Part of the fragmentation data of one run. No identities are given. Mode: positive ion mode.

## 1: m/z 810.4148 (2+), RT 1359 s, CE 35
MZ:
308.1616 456.2316 665.8174 666.5998 679.8389 680.5626 681.4791 722.6855 723.5539 727.6469 728.5437 736.5695 737.5127 787.8251 788.5644 793.5301 801.3633 802.0405 994.3647 995.3819 1065.4700 1066.5038 1164.4152 1165.4573 1166.5190 1221.4371 1222.4246 1223.4598
Abundance:
0.024 0.021 0.057 0.095 0.287 0.278 0.021 0.134 0.030 0.027 0.027 1.000 0.235 0.091 0.097 0.062 0.058 0.258 0.041 0.020 0.079 0.049 0.207 0.108 0.044 0.063 0.051 0.021

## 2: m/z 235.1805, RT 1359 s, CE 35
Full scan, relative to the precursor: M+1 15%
MZ:
86.0465 87.1167
Abundance:
1.000 0.054

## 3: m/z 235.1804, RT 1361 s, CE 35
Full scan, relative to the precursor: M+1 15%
MZ:
86.0772 87.0646
Abundance:
1.000 0.051

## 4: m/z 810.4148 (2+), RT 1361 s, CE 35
MZ:
308.2905 439.1357 456.1735 626.2299 666.0609 667.0338 680.0714 681.0214 722.3256 723.0753 727.6679 728.5740 736.5947 737.5125 788.0940 789.0372 793.0579 793.8718 801.9246 994.3806 995.4145 1065.4060 1066.4521 1164.4763 1165.4590 1166.5012 1221.4523 1222.4375
Abundance:
0.031 0.023 0.022 0.021 0.133 0.033 0.450 0.099 0.051 0.092 0.034 0.027 1.000 0.184 0.185 0.036 0.048 0.043 0.337 0.049 0.025 0.078 0.049 0.179 0.124 0.046 0.074 0.054

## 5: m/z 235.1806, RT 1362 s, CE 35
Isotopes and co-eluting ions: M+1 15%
MZ:
86.0432 87.0744
Abundance:
1.000 0.054

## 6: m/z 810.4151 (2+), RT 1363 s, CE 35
MZ:
308.2585 456.2963 538.2915 666.0810 666.9763 679.8000 680.5184 681.5162 722.6693 723.7283 727.5687 728.2241 736.5504 737.5457 788.0770 789.0644 793.5385 801.8122 802.4398 994.4734 995.4111 1065.4222 1066.5200 1164.5503 1165.5775 1166.5215 1221.4634 1222.5493
Abundance:
0.024 0.022 0.030 0.132 0.032 0.276 0.337 0.045 0.140 0.024 0.021 0.032 1.000 0.238 0.194 0.061 0.092 0.266 0.053 0.042 0.020 0.069 0.061 0.192 0.147 0.035 0.073 0.062

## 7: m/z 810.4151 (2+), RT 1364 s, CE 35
MZ:
308.1652 456.1663 666.0467 666.9899 680.0262 681.0416 722.6115 723.5646 727.8939 728.7222 736.5675 737.5344 788.0551 788.9194 793.1018 794.0612 801.7380 802.5084 994.5554 995.4337 1065.4103 1066.4564 1164.4365 1165.4460 1166.5337 1221.4490 1222.6304
Abundance:
0.022 0.028 0.102 0.040 0.475 0.107 0.121 0.031 0.022 0.021 1.000 0.217 0.133 0.040 0.052 0.035 0.244 0.075 0.028 0.021 0.079 0.051 0.167 0.115 0.046 0.079 0.046

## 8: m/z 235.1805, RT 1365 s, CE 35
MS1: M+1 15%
MZ:
86.0619 87.1159
Abundance:
1.000 0.058

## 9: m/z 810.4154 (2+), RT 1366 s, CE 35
MZ:
308.1952 456.3006 538.1689 665.8156 666.5119 679.7680 680.4981 681.5081 722.5717 723.5304 727.7080 728.6074 736.3099 737.0678 788.0407 789.0840 792.7298 793.6026 801.3156 802.0253 994.3748 1065.4792 1066.4580 1164.4432 1165.4402 1166.5383 1221.5333 1222.4587
Abundance:
0.036 0.038 0.039 0.109 0.137 0.485 0.432 0.050 0.212 0.063 0.075 0.035 0.940 1.000 0.219 0.064 0.049 0.140 0.056 0.193 0.064 0.127 0.072 0.278 0.176 0.044 0.122 0.093

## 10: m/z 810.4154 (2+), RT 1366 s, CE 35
MZ:
456.1572 555.3378 665.8795 666.5273 680.0579 680.9085 681.5732 722.6199 723.4141 727.9785 736.3961 737.0414 738.0203 788.1418 789.0820 793.0779 793.9147 801.7504 802.4257 994.4114 1065.4675 1066.4631 1164.5176 1165.4530 1166.5369 1221.4640 1222.4458 1223.4963
Abundance:
0.047 0.034 0.129 0.100 0.792 0.164 0.072 0.162 0.066 0.049 1.000 0.908 0.142 0.265 0.057 0.112 0.055 0.411 0.112 0.069 0.138 0.092 0.252 0.175 0.063 0.133 0.086 0.042

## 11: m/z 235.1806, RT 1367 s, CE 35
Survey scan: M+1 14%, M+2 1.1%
MZ:
86.0495 87.1282
Abundance:
1.000 0.062

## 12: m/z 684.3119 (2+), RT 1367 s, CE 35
MZ:
512.2661 568.7443 609.4314 618.3439 639.3992 657.3121 910.3127 911.3503 1023.3904 1136.3347 1235.4076
Abundance:
0.023 0.035 0.022 1.000 0.252 0.047 0.084 0.021 0.029 0.028 0.052

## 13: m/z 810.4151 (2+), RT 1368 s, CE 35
MZ:
308.1365 331.1472 456.2268 666.0852 666.9246 680.0777 681.0134 722.4032 723.0361 727.7021 728.4654 735.9667 736.5885 737.5264 787.8559 788.5522 793.0844 794.1174 801.8233 994.4378 1065.4121 1066.4832 1067.4515 1164.4949 1165.5026 1166.4696 1221.4995 1222.4835
Abundance:
0.031 0.029 0.024 0.156 0.036 0.557 0.126 0.046 0.105 0.053 0.027 0.048 1.000 0.233 0.110 0.095 0.066 0.048 0.146 0.057 0.073 0.051 0.029 0.206 0.132 0.035 0.078 0.052

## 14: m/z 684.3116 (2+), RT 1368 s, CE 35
MZ:
512.1011 568.8127 569.5883 618.3173 618.9555 620.1052 630.2495 634.8160 639.5116 640.3995 657.5332 910.3083 911.2851 1023.3666 1235.4503 1236.4128
Abundance:
0.025 0.052 0.031 1.000 0.728 0.033 0.028 0.023 0.372 0.044 0.080 0.098 0.049 0.039 0.042 0.028

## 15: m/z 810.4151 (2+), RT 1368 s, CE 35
MZ:
308.2253 331.0768 666.0709 679.7961 680.6102 722.4269 723.3344 727.6196 728.3423 736.5669 737.5098 780.2780 788.0509 789.0562 792.8002 793.5712 794.5980 801.7702 802.4235 994.4434 1065.3899 1066.4242 1164.4518 1165.4841 1166.4185 1221.4133 1222.5415 1223.5247
Abundance:
0.027 0.036 0.127 0.258 0.328 0.094 0.081 0.025 0.025 1.000 0.219 0.021 0.148 0.040 0.025 0.052 0.024 0.229 0.069 0.041 0.081 0.048 0.186 0.101 0.042 0.066 0.041 0.022

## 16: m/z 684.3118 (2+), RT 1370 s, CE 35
MZ:
512.4323 568.6967 569.4650 609.3336 618.2511 618.9677 630.5361 639.2851 639.9315 657.4839 910.2766 911.2933 1023.3082 1024.2725 1136.3932 1235.3856 1236.4196
Abundance:
0.033 0.029 0.034 0.024 1.000 0.706 0.033 0.243 0.167 0.074 0.095 0.045 0.029 0.020 0.024 0.067 0.036

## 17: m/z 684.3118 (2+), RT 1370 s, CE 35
MZ:
617.1888 618.4581 619.5223 639.4203 640.4329 657.4759 910.2239 911.2790 1235.4192
Abundance:
0.035 1.000 0.146 0.244 0.041 0.040 0.049 0.032 0.036

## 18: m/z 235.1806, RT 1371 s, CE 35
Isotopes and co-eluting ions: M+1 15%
MZ:
86.0754 87.0525 166.0741
Abundance:
1.000 0.509 0.128

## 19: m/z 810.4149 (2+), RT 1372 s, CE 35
MZ:
308.1422 456.1529 666.0240 679.8830 680.6869 722.3839 723.1136 727.5831 736.5992 737.6453 787.7925 788.5416 793.1484 794.1357 801.3347 801.9672 994.4070 995.5226 1065.4233 1066.4998 1164.4888 1165.5189 1166.4788 1221.4448 1222.5321
Abundance:
0.023 0.020 0.121 0.273 0.251 0.092 0.065 0.021 1.000 0.163 0.098 0.098 0.061 0.042 0.050 0.274 0.038 0.025 0.064 0.035 0.178 0.090 0.047 0.067 0.054

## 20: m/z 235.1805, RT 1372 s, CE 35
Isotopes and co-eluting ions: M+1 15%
MZ:
86.0513 87.0371
Abundance:
1.000 0.063

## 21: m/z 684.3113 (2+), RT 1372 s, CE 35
MZ:
568.7431 618.2588 638.7042 639.3767 656.6027 657.3051 910.2286 1023.3472 1235.4381
Abundance:
0.038 1.000 0.043 0.182 0.023 0.035 0.066 0.023 0.044

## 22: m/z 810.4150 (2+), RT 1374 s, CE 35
MZ:
308.2173 456.1689 666.0502 667.0066 679.8179 680.5073 681.4549 722.6556 723.5457 727.8635 736.5778 737.5504 788.0668 788.9753 793.1599 794.0441 801.7955 802.5437 994.4662 1065.4155 1066.5103 1164.4728 1165.4443 1166.4131 1221.4489 1222.5618 1358.5057
Abundance:
0.023 0.028 0.126 0.045 0.282 0.311 0.029 0.119 0.033 0.053 1.000 0.233 0.152 0.045 0.062 0.055 0.284 0.072 0.047 0.084 0.041 0.193 0.117 0.052 0.073 0.050 0.023

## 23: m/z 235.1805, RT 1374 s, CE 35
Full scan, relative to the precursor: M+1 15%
MZ:
86.0323 87.0703
Abundance:
1.000 0.058

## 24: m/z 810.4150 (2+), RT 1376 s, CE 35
MZ:
308.1939 438.9941 456.3517 665.7472 666.4952 679.8166 680.4965 681.6188 722.6406 723.6797 728.4187 736.5877 737.6527 787.8367 788.5234 792.7202 793.4669 794.3293 801.9335 994.3585 995.3651 1065.4199 1066.4458 1164.4082 1165.4954 1166.5454 1221.5635 1222.5861
Abundance:
0.022 0.025 0.023 0.040 0.086 0.229 0.311 0.037 0.128 0.041 0.025 1.000 0.216 0.079 0.105 0.022 0.044 0.023 0.279 0.032 0.022 0.074 0.048 0.186 0.119 0.035 0.084 0.046

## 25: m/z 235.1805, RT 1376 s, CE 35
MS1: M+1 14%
MZ:
86.0627 87.1296
Abundance:
1.000 0.058

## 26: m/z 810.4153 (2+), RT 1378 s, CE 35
MZ:
308.2130 456.2285 665.8550 666.5129 679.8245 680.4738 681.4575 722.3728 722.9963 723.6288 727.5722 736.3113 737.0085 737.9157 787.8589 788.4599 793.5871 801.3419 802.0302 994.3765 995.4744 1065.3818 1066.4443 1164.4298 1165.4963 1166.4872 1221.4893 1222.5898
Abundance:
0.037 0.041 0.126 0.107 0.429 0.470 0.085 0.094 0.094 0.039 0.045 0.834 1.000 0.089 0.154 0.159 0.089 0.086 0.377 0.061 0.039 0.122 0.061 0.295 0.161 0.067 0.134 0.072

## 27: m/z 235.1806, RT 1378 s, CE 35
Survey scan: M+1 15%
MZ:
86.0293 87.1328
Abundance:
1.000 0.072

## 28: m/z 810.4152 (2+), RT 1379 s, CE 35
MZ:
308.2077 456.2616 538.3457 665.9907 666.9505 679.8201 680.6178 722.3215 723.1406 727.7137 736.6243 737.7200 788.1068 789.0943 792.9136 793.5998 801.3793 802.0417 994.4261 1065.4005 1066.4347 1164.5088 1165.4697 1166.4763 1221.4932 1222.4963 1223.5332
Abundance:
0.029 0.026 0.021 0.120 0.040 0.257 0.328 0.068 0.101 0.039 1.000 0.209 0.171 0.034 0.022 0.049 0.056 0.210 0.041 0.083 0.047 0.183 0.109 0.041 0.066 0.055 0.021

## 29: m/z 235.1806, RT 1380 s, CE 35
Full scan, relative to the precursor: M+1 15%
MZ:
86.0402 87.1059
Abundance:
1.000 0.059

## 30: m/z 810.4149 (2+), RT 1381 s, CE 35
MZ:
308.2676 555.2050 666.0716 667.1260 680.0471 681.0552 722.5511 723.3910 727.6708 728.6014 736.5844 737.5309 787.8481 788.6213 793.2131 794.0598 801.7720 802.5572 994.5015 995.3585 1065.3977 1066.4192 1164.4471 1165.5762 1166.5540 1221.4454 1222.5558 1223.5565
Abundance:
0.028 0.023 0.146 0.028 0.498 0.128 0.109 0.033 0.029 0.024 1.000 0.251 0.101 0.102 0.055 0.030 0.271 0.067 0.037 0.020 0.078 0.051 0.167 0.121 0.030 0.059 0.044 0.029

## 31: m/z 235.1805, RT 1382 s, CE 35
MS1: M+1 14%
MZ:
86.0358 87.0614
Abundance:
1.000 0.062

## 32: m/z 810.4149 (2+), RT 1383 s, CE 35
MZ:
308.2331 456.1769 666.1214 667.0338 680.0432 681.0452 722.6392 723.5198 728.1769 736.3681 737.0710 737.9879 788.1033 789.1057 793.1746 794.0294 801.7772 802.3964 994.3591 995.3755 1065.4199 1066.4791 1164.4061 1165.4812 1166.4908 1221.5383 1222.4738 1223.5070
Abundance:
0.038 0.036 0.197 0.033 0.737 0.136 0.193 0.052 0.055 1.000 0.792 0.109 0.244 0.046 0.065 0.047 0.386 0.086 0.058 0.029 0.126 0.061 0.279 0.181 0.054 0.099 0.062 0.032

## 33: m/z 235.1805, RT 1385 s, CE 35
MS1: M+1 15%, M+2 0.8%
MZ:
86.0379 87.0854
Abundance:
1.000 0.069

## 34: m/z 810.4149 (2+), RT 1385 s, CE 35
MZ:
308.2376 456.2527 538.2538 665.7466 666.4599 679.7701 680.5654 722.6169 723.5324 728.1680 736.5777 737.5379 787.7675 788.4166 789.0664 793.1674 794.1054 801.7892 802.5671 994.4238 1065.4116 1066.4155 1164.4539 1165.5012 1166.4741 1221.4851 1222.5278
Abundance:
0.035 0.029 0.021 0.058 0.099 0.264 0.321 0.145 0.024 0.031 1.000 0.241 0.096 0.079 0.041 0.057 0.029 0.272 0.069 0.037 0.086 0.052 0.195 0.116 0.038 0.086 0.042

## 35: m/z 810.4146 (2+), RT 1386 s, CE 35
MZ:
308.2175 439.1996 456.2009 538.2477 665.8961 666.5896 680.0612 681.0631 722.6216 723.4641 727.6551 728.4612 736.3773 737.1207 787.6723 788.3230 792.7298 793.5830 801.7515 994.3591 995.3997 1065.4047 1066.3855 1164.4795 1165.4540 1166.4442 1221.5121 1222.5081
Abundance:
0.052 0.034 0.044 0.033 0.136 0.134 0.796 0.171 0.205 0.051 0.064 0.046 1.000 0.953 0.038 0.235 0.036 0.106 0.221 0.073 0.030 0.101 0.075 0.339 0.181 0.065 0.135 0.087

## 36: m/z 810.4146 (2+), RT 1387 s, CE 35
MZ:
308.2820 439.0834 456.2034 665.8168 666.5327 680.0590 681.0676 722.5814 723.4232 728.1390 736.3919 737.0569 737.8824 788.0372 788.9366 793.1923 794.0295 801.4205 802.0908 994.3574 1065.4346 1066.4897 1164.4769 1165.5256 1166.4949 1221.5161 1222.5522 1223.5834
Abundance:
0.042 0.039 0.039 0.104 0.127 0.801 0.169 0.184 0.067 0.069 1.000 0.966 0.088 0.256 0.065 0.117 0.063 0.068 0.563 0.066 0.135 0.071 0.324 0.173 0.085 0.137 0.061 0.033

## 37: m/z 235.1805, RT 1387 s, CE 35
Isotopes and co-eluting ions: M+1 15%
MZ:
86.0433
Abundance:
1.000

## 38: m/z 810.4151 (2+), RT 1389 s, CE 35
MZ:
308.2676 439.1069 456.2411 666.1266 667.0053 680.0849 681.1797 722.7114 723.5496 727.6646 736.6074 737.5861 787.8693 788.4751 789.3065 793.6537 801.7570 802.5685 994.4673 1065.4014 1066.5286 1164.3821 1165.4250 1166.5339 1221.5012 1222.4999
Abundance:
0.023 0.024 0.034 0.102 0.027 0.467 0.100 0.128 0.030 0.026 1.000 0.139 0.085 0.057 0.024 0.068 0.148 0.026 0.045 0.081 0.040 0.181 0.108 0.045 0.064 0.047

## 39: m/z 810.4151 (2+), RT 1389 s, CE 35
MZ:
456.2686 666.0859 667.1081 679.9974 681.0065 681.9459 722.6295 723.6881 728.5614 736.5587 737.5186 787.7996 788.5497 793.1563 793.9924 801.8409 802.6144 994.4445 1065.3553 1066.3950 1067.4916 1164.4679 1165.4691 1166.5416 1221.4292 1222.5737
Abundance:
0.027 0.127 0.041 0.542 0.102 0.026 0.150 0.039 0.021 1.000 0.245 0.088 0.102 0.055 0.044 0.320 0.073 0.051 0.084 0.039 0.022 0.221 0.109 0.044 0.072 0.054

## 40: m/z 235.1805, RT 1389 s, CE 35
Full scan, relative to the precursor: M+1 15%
MZ:
86.0431 87.0733
Abundance:
1.000 0.063

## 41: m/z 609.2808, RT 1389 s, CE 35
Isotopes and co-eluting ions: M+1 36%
MZ:
174.1700 195.0831 196.1677 224.2531 236.1131 237.1476 337.2476 365.2784 366.2233 368.2342 369.2835 381.2826 397.2336 398.2575 414.2670 435.2589 436.1509 437.1953 448.2300 449.2632 561.3129 577.4227 578.2914 592.2234 593.3253
Abundance:
0.028 0.165 0.057 0.032 0.086 0.045 0.026 0.105 0.148 0.101 0.093 0.021 0.738 1.000 0.021 0.025 0.092 0.142 0.751 0.932 0.026 0.091 0.321 0.040 0.032

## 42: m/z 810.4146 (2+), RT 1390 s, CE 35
MZ:
308.2033 456.2041 538.3212 626.2778 665.9103 666.5760 680.0698 681.0440 722.6201 723.4525 727.6802 728.5714 736.3392 737.0662 738.0242 788.2078 793.2011 794.2864 801.8929 994.4283 995.5201 1065.3959 1066.3944 1164.4537 1165.4774 1166.4650 1221.5656 1222.5144
Abundance:
0.042 0.048 0.030 0.033 0.151 0.089 0.869 0.195 0.218 0.059 0.050 0.044 1.000 0.940 0.075 0.330 0.101 0.044 0.236 0.056 0.039 0.133 0.072 0.279 0.188 0.093 0.123 0.112

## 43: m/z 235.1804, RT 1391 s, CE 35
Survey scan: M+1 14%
MZ:
86.0202 87.0630
Abundance:
1.000 0.063

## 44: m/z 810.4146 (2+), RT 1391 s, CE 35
MZ:
308.2460 439.0897 538.2463 666.1590 666.9119 679.8260 680.5723 722.3538 723.1317 728.1674 736.3073 737.0096 788.1725 789.0136 792.7370 793.6968 801.8461 802.4976 994.3540 995.4122 1065.4343 1066.4512 1164.4290 1165.4475 1166.4910 1221.5054 1222.4603 1223.5074
Abundance:
0.033 0.025 0.028 0.171 0.041 0.260 0.480 0.076 0.119 0.031 0.385 1.000 0.166 0.059 0.024 0.055 0.433 0.284 0.051 0.034 0.092 0.066 0.210 0.187 0.062 0.070 0.086 0.032

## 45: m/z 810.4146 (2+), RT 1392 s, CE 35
MZ:
308.1913 439.2405 456.1191 538.3026 665.7961 666.6220 680.0356 681.0761 722.5823 723.4996 727.6043 728.5785 736.3494 737.1227 788.0988 789.0488 793.2109 793.8874 801.7755 994.3403 995.3533 1065.3430 1066.4476 1164.4082 1165.4497 1166.5229 1221.5114 1222.5066
Abundance:
0.053 0.034 0.033 0.030 0.138 0.115 0.864 0.152 0.243 0.059 0.061 0.039 0.980 1.000 0.266 0.054 0.071 0.053 0.258 0.083 0.040 0.129 0.057 0.281 0.209 0.069 0.127 0.118

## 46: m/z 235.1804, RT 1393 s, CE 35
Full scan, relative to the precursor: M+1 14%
MZ:
86.0399 87.0868 166.0585
Abundance:
1.000 0.570 0.156

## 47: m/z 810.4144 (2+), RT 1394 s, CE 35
MZ:
308.2850 439.0009 456.2310 665.8567 666.5512 679.8525 680.5803 681.5033 722.3303 723.1179 727.7314 728.3890 736.3992 737.1038 788.0462 789.0593 792.8071 793.5873 801.7461 994.4246 995.4160 1065.4021 1066.4766 1164.4377 1165.4663 1166.4357 1221.4828 1222.5703
Abundance:
0.045 0.033 0.035 0.106 0.106 0.532 0.420 0.040 0.089 0.120 0.058 0.032 1.000 0.839 0.233 0.065 0.046 0.090 0.224 0.062 0.040 0.121 0.073 0.285 0.203 0.059 0.109 0.086

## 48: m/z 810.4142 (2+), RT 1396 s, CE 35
MZ:
308.1738 666.0709 667.0007 680.0464 680.8970 681.4987 722.6397 723.5978 727.8511 736.5582 737.5696 787.8358 788.5395 792.8494 793.4974 794.3921 801.7861 994.4234 995.3196 1065.3409 1066.4568 1164.5247 1165.4612 1166.5360 1221.4609 1222.5148 1223.4419
Abundance:
0.024 0.151 0.029 0.468 0.072 0.041 0.124 0.024 0.036 1.000 0.215 0.089 0.091 0.027 0.066 0.024 0.139 0.034 0.028 0.081 0.050 0.141 0.116 0.042 0.096 0.049 0.021

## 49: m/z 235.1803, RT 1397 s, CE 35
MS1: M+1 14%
MZ:
86.0287 87.0688 166.0925
Abundance:
1.000 0.593 0.150

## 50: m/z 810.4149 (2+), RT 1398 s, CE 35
MZ:
308.2554 439.1884 456.1526 665.8436 666.5445 680.0538 680.9869 722.6122 723.5355 727.8469 736.5592 737.5349 788.0966 789.0485 792.7964 793.4136 794.0415 801.3500 801.9771 994.4639 995.4702 1065.4384 1066.4644 1164.4431 1165.5413 1166.5045 1221.5906 1222.6006
Abundance:
0.024 0.020 0.028 0.073 0.075 0.498 0.138 0.140 0.031 0.044 1.000 0.185 0.157 0.027 0.025 0.036 0.029 0.036 0.128 0.041 0.026 0.068 0.044 0.207 0.124 0.028 0.083 0.046

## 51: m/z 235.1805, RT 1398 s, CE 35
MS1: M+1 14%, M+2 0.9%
MZ:
86.0607 87.0206 151.0952 166.0500
Abundance:
1.000 0.546 0.024 0.123

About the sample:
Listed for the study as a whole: Jatropha curcas, blank sample
Mass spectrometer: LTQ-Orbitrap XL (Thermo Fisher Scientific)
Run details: isolate: KDRI2022_SE15_JC0003; organism: Jatropha curcas; tissue: fruit
Study: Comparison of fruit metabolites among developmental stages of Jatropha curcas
